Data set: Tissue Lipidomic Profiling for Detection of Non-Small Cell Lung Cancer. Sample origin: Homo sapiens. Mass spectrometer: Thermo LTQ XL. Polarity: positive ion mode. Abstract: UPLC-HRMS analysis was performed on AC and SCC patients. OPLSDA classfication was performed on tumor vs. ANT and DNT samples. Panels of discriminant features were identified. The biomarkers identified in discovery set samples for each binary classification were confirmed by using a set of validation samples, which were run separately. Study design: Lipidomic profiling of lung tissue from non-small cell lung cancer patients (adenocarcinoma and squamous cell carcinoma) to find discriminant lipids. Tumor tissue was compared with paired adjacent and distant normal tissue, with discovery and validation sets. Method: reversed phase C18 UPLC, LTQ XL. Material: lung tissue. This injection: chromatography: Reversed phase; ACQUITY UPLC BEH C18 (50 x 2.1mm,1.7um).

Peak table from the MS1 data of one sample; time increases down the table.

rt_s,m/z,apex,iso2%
250,478.389,4.9e5,-
250,485.467,3.7e5,-
250,618.485,3.6e5,-
250,422.303,2.2e5,-
250,414.270,1.9e5,-
250,317.115,1.1e5,-
252,538.483,1.5e6,10
252,116.139,1.8e5,-
252,227.206,1.3e5,-
254,225.209,2.6e5,-
254,506.420,2.0e5,-
254,368.389,1.4e5,-
254,841.497,1.3e5,-
254,317.241,1.2e5,-
255,836.543,1.1e6,-
255,385.273,3.6e5,-
255,819.516,3.0e5,-
255,750.563,1.3e5,-
257,471.452,4.3e5,-
257,239.225,3.7e5,-
257,852.553,2.1e5,-
257,735.564,1.7e5,-
259,653.440,4.1e5,-
259,726.532,2.2e5,-
259,801.506,1.7e5,-
259,576.417,1.1e5,-
260,740.546,1.2e6,15
260,698.498,8.6e5,12
260,754.561,6.8e5,-
262,144.982,1.1e6,-
262,776.578,3.2e5,-
262,102.100,1.6e5,-
262,564.497,1.5e5,-
262,479.393,1.4e5,-
264,492.441,2.0e6,7
264,448.391,8.3e5,-
264,915.740,7.3e5,16
264,485.339,6.2e5,-
264,774.563,4.5e5,-
264,614.500,2.3e5,-
264,520.436,2.2e5,-
264,741.193,1.4e5,-
264,818.252,1.1e5,-
266,804.263,9.0e5,62
266,493.408,2.3e5,-
266,549.511,1.8e5,-
266,311.258,1.7e5,-
266,762.527,1.7e5,39
266,535.496,1.3e5,-
266,445.120,1.2e5,-
267,661.527,5.4e5,-
269,431.352,1.5e6,-
269,361.273,5.1e5,-
269,518.456,1.9e5,-
269,567.430,1.2e5,-
271,812.543,8.6e5,-
271,752.522,5.8e5,-
271,445.367,4.1e5,-
271,532.472,3.4e5,-
271,886.558,2.7e5,-
271,795.516,2.6e5,-
271,726.504,2.0e5,-
271,640.515,1.9e5,-
271,451.378,1.8e5,-
271,777.504,1.3e5,-
271,856.511,1.3e5,-
271,817.497,1.1e5,-
272,383.331,4.3e5,-
276,144.982,1.2e6,-
276,719.569,1.1e6,10
276,411.431,8.0e5,-
276,800.579,3.7e5,-
276,634.480,3.7e5,-
276,447.347,3.1e5,-
276,102.100,2.0e5,-
276,369.428,1.5e5,-
276,192.074,1.4e5,-
276,195.088,1.2e5,-
276,366.349,1.1e5,-
277,705.723,1.2e6,13
277,388.355,1.1e6,-
277,679.707,7.6e5,-
277,828.553,6.3e5,-
277,731.738,5.4e5,-
277,687.543,3.1e5,-
277,362.339,2.7e5,-
277,404.329,2.1e5,-
277,700.516,1.8e5,-
277,703.707,1.5e5,-
277,677.691,1.4e5,-
277,425.363,1.4e5,-
277,103.956,1.1e5,-
277,349.346,1.0e5,-
279,608.464,1.7e6,10
279,102.117,3.4e5,-
279,686.181,2.4e5,34
279,580.469,2.3e5,-
279,116.147,2.0e5,-
279,102.156,1.8e5,-
281,337.273,2.7e6,-
